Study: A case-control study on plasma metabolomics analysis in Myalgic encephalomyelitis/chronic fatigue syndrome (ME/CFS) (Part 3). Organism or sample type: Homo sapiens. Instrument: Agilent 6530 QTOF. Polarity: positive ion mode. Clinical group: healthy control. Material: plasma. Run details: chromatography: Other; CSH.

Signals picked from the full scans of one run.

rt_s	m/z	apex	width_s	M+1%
277	881.547	2.7e3	7	-
277	162.120	3.5e3	12	-
277	368.421	3.2e3	7	-
277	464.376	2.9e3	2	-
277	778.554	2.6e3	5	-
278	758.560	1.1e4	18	-
278	426.197	3.8e3	9	-
278	440.213	3.5e3	10	-
278	717.585	3.3e3	5	-
278	302.142	3.1e3	6	-
278	881.420	3.0e3	7	-
278	1024.677	2.7e3	2	-
278	548.921	2.7e3	8	-
278	139.122	8.0e3	148	-
278	445.365	5.2e3	5	-
279	759.553	2.8e3	7	-
279	228.109	2.7e3	3	-
279	513.506	9.9e3	13	-
279	165.111	3.6e3	3	-
279	153.134	2.9e3	4	-
280	514.498	4.1e3	8	-
280	862.512	4.0e3	4	48
280	199.173	3.1e3	7	-
280	528.496	3.0e3	7	-
280	907.424	6.6e3	10	59
280	228.106	3.6e3	3	-
280	242.223	2.9e3	7	-
281	1286.380	4.3e3	5	-
281	804.551	7.0e3	6	54
281	612.558	3.2e3	6	-
281	651.536	2.5e3	3	-
282	428.365	3.7e3	5	-
282	427.370	3.5e3	4	-
283	828.440	6.3e3	3	48
283	614.412	4.6e3	6	-
283	809.542	6.1e3	2	73
283	840.622	5.5e3	2	-
283	228.105	3.6e3	13	-
283	239.151	2.7e3	3	-
283	886.399	2.6e3	4	-
